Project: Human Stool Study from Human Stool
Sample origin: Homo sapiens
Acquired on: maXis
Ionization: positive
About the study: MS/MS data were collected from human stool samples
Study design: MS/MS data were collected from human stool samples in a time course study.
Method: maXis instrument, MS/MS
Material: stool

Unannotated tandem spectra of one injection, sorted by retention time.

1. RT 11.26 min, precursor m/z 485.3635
52.9942 5
94.9371 5
123.0782 5
133.1101 5
141.0949 5
151.1102 5
159.0782 5
179.1202 5
205.1768 5
251.1440 5
289.1803 6
304.1580 5
311.1905 5
321.2767 10
322.0951 6
346.2355 5
448.3701 5
469.3694 5
482.3459 6
482.4433 5
483.3592 5
485.3616 100

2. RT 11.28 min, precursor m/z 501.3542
98.0770 13
166.0807 12
168.0720 13
175.0756 13
177.0511 16
179.1867 12
189.1637 12
202.9082 12
213.0990 12
215.1533 15
241.0696 14
248.0977 14
249.1868 18
281.1579 17
285.2624 13
289.9583 14
316.0448 13
321.2858 13
482.2599 13
499.3429 27
499.4212 22
501.3615 100

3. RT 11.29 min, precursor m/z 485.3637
132.9955 4
134.0590 6
149.1455 4
150.1052 5
163.1490 4
177.1279 5
195.1408 5
217.0608 5
219.1451 4
223.0643 4
256.2637 4
272.1619 5
299.1257 4
301.2186 4
305.1366 5
343.0710 5
349.2099 4
357.2645 4
376.1701 4
418.1056 6
483.3507 9
485.3653 100

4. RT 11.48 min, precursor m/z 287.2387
107.0878 21
109.0695 15
109.1032 20
117.0712 17
129.0681 19
131.0881 17
135.1194 17
143.0844 17
145.1056 16
147.1184 18
149.1358 15
159.1208 16
160.0825 20
160.1202 16
173.1334 30
187.1479 30
188.1240 16
201.1253 18
213.1588 24
269.2230 28
285.2226 56
287.2416 100

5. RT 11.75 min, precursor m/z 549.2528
402.0682 3
433.2138 2
435.2320 5
463.2161 3
477.2704 3
478.2695 3
479.2454 3
490.2378 5
492.2331 3
495.2685 3
505.2593 3
510.0905 4
519.8101 2
521.2498 6
521.2578 5
522.2598 2
523.2771 22
524.2780 6
534.2354 3
546.4164 4
547.3353 3
549.2537 100

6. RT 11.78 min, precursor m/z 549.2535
246.0755 2
384.0905 2
435.2266 2
451.2433 3
451.3076 3
462.2500 2
463.2160 4
476.2259 3
477.2540 2
490.2391 5
495.2786 5
496.2793 3
510.0977 3
511.0988 3
521.2587 7
522.2557 3
523.2753 14
524.2650 3
529.1111 2
546.4226 3
547.0948 2
549.2521 100

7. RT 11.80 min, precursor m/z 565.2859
131.1017 6
133.1076 6
166.0985 6
185.0692 7
189.1669 7
211.9338 7
213.1248 12
240.1376 7
241.0842 7
245.0323 7
297.1644 7
327.2919 7
348.1107 7
378.2696 9
473.9881 7
506.2672 9
507.2412 15
508.2377 8
533.2534 7
535.2553 8
537.2722 7
565.2831 100

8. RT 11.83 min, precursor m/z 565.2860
159.0980 8
207.2088 8
251.1625 9
258.0993 10
332.1682 8
337.2010 8
341.0593 8
351.2575 16
357.2375 8
362.1648 8
392.1342 8
421.7014 12
427.3286 8
431.1421 8
450.0967 8
474.2606 8
522.2490 9
533.2548 13
534.2556 9
535.2331 9
563.3509 10
565.2858 100

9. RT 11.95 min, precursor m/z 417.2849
108.0432 17
123.1197 23
135.1195 26
136.0393 100
137.0444 13
152.0358 16
154.0488 28
162.0540 14
171.1445 15
180.0348 21
218.0843 30
232.0995 27
244.1043 18
250.1090 15
260.1360 18
278.1361 14
306.1740 21
337.2775 18
363.8424 13
398.2819 13
399.2822 15
415.2106 14

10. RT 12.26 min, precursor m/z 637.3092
147.1162 12
189.1629 5
239.0482 11
295.1102 4
327.2311 10
328.2305 4
335.2585 12
336.2530 4
337.0253 33
337.0783 4
339.0317 3
393.0891 46
394.0884 13
395.0896 3
413.0565 3
469.1201 14
525.1824 41
526.1871 12
581.2455 100
582.2511 33
583.2479 7
637.3080 27

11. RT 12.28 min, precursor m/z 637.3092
147.1165 7
148.1192 4
175.0199 3
239.0502 5
295.1105 4
327.2310 11
335.2579 16
337.0241 45
338.0301 9
393.0872 33
394.0899 8
469.1200 9
525.1841 40
525.2648 4
526.1904 14
527.1766 4
544.1340 4
581.2467 100
582.2473 42
583.2488 7
637.3115 24

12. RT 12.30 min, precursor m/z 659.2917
74.9150 9
105.0714 7
123.1352 7
151.0219 7
159.9087 7
176.1684 9
253.0528 7
282.1479 7
301.2349 7
308.1500 8
311.2073 8
317.2630 7
324.2097 9
335.2070 7
335.2560 18
350.2348 7
385.3224 7
501.2785 7
544.1294 7
582.1292 8
657.3890 7
659.2880 100
